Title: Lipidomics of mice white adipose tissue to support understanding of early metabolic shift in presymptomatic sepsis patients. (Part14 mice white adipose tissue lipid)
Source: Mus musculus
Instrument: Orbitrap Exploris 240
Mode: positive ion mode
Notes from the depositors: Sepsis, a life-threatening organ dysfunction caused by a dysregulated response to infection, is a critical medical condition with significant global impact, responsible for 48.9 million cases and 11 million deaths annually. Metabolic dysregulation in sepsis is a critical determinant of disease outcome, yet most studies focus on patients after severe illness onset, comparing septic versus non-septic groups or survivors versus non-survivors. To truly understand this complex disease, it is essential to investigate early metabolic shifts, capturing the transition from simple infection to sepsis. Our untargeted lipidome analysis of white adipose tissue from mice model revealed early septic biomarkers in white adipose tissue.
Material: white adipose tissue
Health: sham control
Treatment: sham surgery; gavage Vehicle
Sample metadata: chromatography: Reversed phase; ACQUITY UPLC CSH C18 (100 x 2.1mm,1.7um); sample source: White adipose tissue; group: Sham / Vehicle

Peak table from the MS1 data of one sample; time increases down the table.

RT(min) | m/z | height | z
13.78 | 1297.344 | 8.1e5 | -
13.78 | 300.144 | 7.2e5 | -
13.78 | 1255.024 | 5.8e5 | -
13.78 | 964.781 | 5.5e5 | 1
13.78 | 1207.297 | 5.3e5 | -
13.78 | 610.541 | 3.1e5 | -
13.78 | 258.097 | 2.8e5 | -
13.78 | 372.102 | 2.6e5 | -
13.78 | 274.274 | 2.6e5 | -
13.78 | 425.363 | 2.4e5 | -
13.79 | 1242.175 | 2.0e6 | -
13.79 | 889.233 | 2.0e6 | 1
13.79 | 1139.251 | 1.9e6 | -
13.79 | 953.302 | 1.8e6 | -
13.79 | 954.301 | 1.8e6 | -
13.79 | 1194.314 | 1.8e6 | -
13.79 | 1132.273 | 1.7e6 | 1
13.79 | 711.514 | 1.7e6 | 1
13.79 | 1259.110 | 1.7e6 | 1
13.79 | 203.086 | 1.5e6 | -
13.79 | 653.571 | 1.4e6 | 1
13.79 | 1446.157 | 1.1e6 | 1
13.79 | 565.567 | 8.3e5 | -
13.79 | 998.288 | 6.5e5 | -
13.79 | 817.193 | 6.3e5 | -
13.79 | 728.501 | 5.9e5 | -
13.79 | 1244.172 | 5.9e5 | -
13.79 | 1346.238 | 5.5e5 | 1
13.79 | 228.105 | 5.2e5 | -
13.79 | 735.516 | 4.8e5 | -
13.79 | 744.671 | 4.5e5 | -
13.79 | 1196.304 | 3.7e5 | -
13.79 | 774.487 | 3.7e5 | -
13.79 | 637.560 | 3.6e5 | -
13.79 | 236.167 | 3.6e5 | -
13.79 | 570.457 | 3.4e5 | -
13.79 | 644.558 | 3.4e5 | -
13.79 | 681.586 | 3.3e5 | -
13.79 | 1289.270 | 3.3e5 | -
13.79 | 344.228 | 2.7e5 | -
13.80 | 705.498 | 1.5e6 | -
13.80 | 764.639 | 1.4e6 | 1
13.80 | 706.501 | 1.4e6 | 1
13.80 | 1280.040 | 1.2e6 | 1
13.80 | 552.571 | 8.3e5 | -
13.80 | 682.580 | 6.6e5 | -
13.80 | 720.462 | 5.4e5 | 1
13.80 | 652.587 | 5.0e5 | -
13.80 | 1023.218 | 4.8e5 | 1
13.80 | 371.240 | 4.5e5 | -
13.80 | 537.535 | 4.4e5 | -
13.80 | 689.522 | 4.3e5 | -
13.80 | 779.502 | 3.3e5 | -
13.80 | 777.232 | 3.2e5 | -
13.80 | 368.425 | 3.1e5 | -
13.82 | 1059.256 | 2.8e6 | 1
13.82 | 1058.255 | 2.4e6 | -
13.82 | 734.514 | 5.9e5 | -
13.82 | 701.485 | 5.4e5 | -
13.82 | 820.701 | 4.5e5 | -
13.82 | 624.236 | 4.2e5 | -
13.82 | 936.750 | 4.2e5 | -
13.82 | 242.121 | 2.9e5 | -
13.83 | 790.655 | 2.4e6 | 1
13.83 | 1114.318 | 1.1e6 | 1
13.83 | 1285.273 | 8.6e5 | -
13.83 | 846.718 | 6.0e5 | 1
13.83 | 773.485 | 5.2e5 | -
13.83 | 769.595 | 4.2e5 | -
13.83 | 1271.252 | 3.7e5 | -
13.84 | 774.601 | 9.9e5 | -
13.84 | 818.684 | 4.5e5 | -
13.84 | 1402.302 | 3.5e5 | -
13.85 | 795.612 | 1.0e6 | 1
13.85 | 1372.163 | 5.4e5 | 1
13.85 | 616.564 | 5.4e5 | -
13.85 | 811.585 | 5.1e5 | -
13.85 | 1427.226 | 3.6e5 | 1
13.85 | 832.703 | 3.1e5 | -
13.85 | 288.922 | 2.8e5 | -
13.85 | 1373.358 | 2.7e5 | -
13.85 | 1119.319 | 2.7e5 | -
13.86 | 1264.205 | 2.6e6 | 1
13.86 | 1086.161 | 2.4e6 | 1
13.86 | 1278.223 | 2.0e6 | 1
13.86 | 594.582 | 1.6e6 | 1
13.86 | 1204.240 | 1.4e6 | 1
13.86 | 1219.255 | 1.1e6 | 1
13.86 | 1218.255 | 8.8e5 | -
13.86 | 1143.223 | 8.6e5 | 1
13.86 | 576.572 | 8.3e5 | 1
13.86 | 1142.220 | 7.3e5 | -
13.86 | 1102.317 | 7.2e5 | -
13.86 | 1080.285 | 5.8e5 | -
13.86 | 1257.106 | 5.2e5 | 1
13.86 | 667.669 | 4.4e5 | -
13.86 | 1039.251 | 3.6e5 | 1
13.86 | 468.390 | 2.8e5 | -
13.86 | 724.534 | 2.7e5 | -
13.87 | 815.699 | 3.2e6 | 1
13.87 | 1243.173 | 9.3e5 | -
13.87 | 810.681 | 3.7e5 | -
13.87 | 1161.362 | 3.4e5 | -
13.87 | 1101.302 | 3.0e5 | -
13.87 | 566.570 | 2.8e5 | -
13.87 | 716.437 | 2.8e5 | -
13.87 | 1307.253 | 2.5e5 | -
13.88 | 578.587 | 1.7e6 | 1
13.88 | 1444.381 | 1.3e6 | 1
13.88 | 1269.266 | 9.7e5 | 1
13.88 | 1322.324 | 5.6e5 | 1
13.88 | 1158.363 | 5.2e5 | -
13.88 | 596.562 | 4.1e5 | -
13.88 | 1072.232 | 3.0e5 | -
13.88 | 685.204 | 2.7e5 | -
13.89 | 1082.254 | 2.3e6 | 1
13.89 | 341.305 | 2.1e6 | -
13.89 | 337.274 | 1.8e6 | 1
13.89 | 647.562 | 1.5e6 | -
13.89 | 648.565 | 1.0e6 | -
13.89 | 1266.264 | 8.1e5 | -
13.89 | 651.676 | 7.1e5 | -
13.89 | 1054.222 | 5.8e5 | -
13.89 | 950.801 | 5.7e5 | 1
13.89 | 628.551 | 5.1e5 | -
13.89 | 731.514 | 3.8e5 | -
13.89 | 1288.270 | 3.5e5 | -
13.89 | 601.518 | 3.1e5 | -
13.89 | 756.635 | 2.9e5 | -
13.89 | 776.233 | 2.9e5 | -
13.90 | 629.550 | 2.7e6 | 1
13.90 | 1316.094 | 2.3e6 | 1
13.90 | 789.684 | 1.6e6 | 1
13.90 | 720.650 | 1.0e6 | 1
13.90 | 784.666 | 9.1e5 | -
13.90 | 730.599 | 7.5e5 | -
13.90 | 367.321 | 7.4e5 | -
13.90 | 1341.336 | 6.5e5 | 1
13.90 | 690.604 | 6.3e5 | -
13.90 | 1070.240 | 5.1e5 | -
13.90 | 1340.335 | 4.9e5 | -
13.90 | 1068.239 | 4.9e5 | -
13.90 | 922.770 | 4.7e5 | -
13.90 | 1114.352 | 4.0e5 | -
13.90 | 693.587 | 3.4e5 | -
13.90 | 799.500 | 3.2e5 | -
13.90 | 806.648 | 2.3e5 | -
13.91 | 698.255 | 1.8e6 | 1
13.91 | 719.702 | 1.4e6 | -
13.91 | 628.603 | 1.4e6 | 1
13.91 | 1448.259 | 3.3e5 | -
13.92 | 668.595 | 2.4e6 | 1
13.94 | 1118.327 | 7.4e5 | -
13.94 | 628.195 | 6.1e5 | -
13.94 | 1160.362 | 5.6e5 | -
13.94 | 666.565 | 4.9e5 | -
13.95 | 1224.527 | 1.8e6 | -
13.95 | 620.598 | 1.6e6 | 1
13.95 | 1103.317 | 1.5e6 | -
13.95 | 1207.322 | 1.5e6 | -
13.95 | 268.978 | 1.4e6 | -
13.95 | 1186.306 | 1.4e6 | -
13.95 | 1189.309 | 1.2e6 | -
13.95 | 1206.323 | 1.2e6 | -
13.95 | 1368.260 | 1.2e6 | 1
13.95 | 227.450 | 1.1e6 | -
13.95 | 602.587 | 1.1e6 | -
13.95 | 827.700 | 8.7e5 | -
13.95 | 1367.259 | 8.3e5 | -
13.95 | 305.342 | 8.3e5 | -
13.95 | 429.089 | 5.8e5 | -
13.95 | 223.064 | 5.6e5 | -
13.96 | 203.086 | 3.0e6 | -
13.96 | 1117.244 | 3.0e6 | 1
13.96 | 1116.243 | 2.2e6 | -
13.96 | 355.070 | 2.2e6 | 1
13.96 | 1172.305 | 2.1e6 | 1
13.96 | 1247.355 | 2.1e6 | -
13.96 | 359.029 | 2.1e6 | 1
13.96 | 299.062 | 1.9e6 | -
13.96 | 1163.285 | 1.2e6 | 1
13.96 | 1310.196 | 1.2e6 | 1
13.96 | 642.580 | 1.1e6 | -
13.96 | 1162.285 | 9.4e5 | -
13.96 | 828.703 | 9.3e5 | -
13.96 | 1205.324 | 9.1e5 | -
13.96 | 305.081 | 8.8e5 | -
13.96 | 305.591 | 8.4e5 | -
13.96 | 1236.359 | 8.4e5 | -
13.96 | 305.092 | 8.3e5 | -
13.96 | 1234.358 | 8.0e5 | -
13.96 | 765.578 | 6.6e5 | -
13.96 | 225.043 | 5.8e5 | -
13.96 | 536.165 | 4.9e5 | -
13.97 | 1141.208 | 9.5e5 | -
13.97 | 285.010 | 6.7e5 | -
13.97 | 702.214 | 6.0e5 | 1
13.97 | 966.249 | 4.4e5 | -
13.98 | 823.666 | 3.0e6 | 1
13.98 | 1137.253 | 3.0e6 | 1
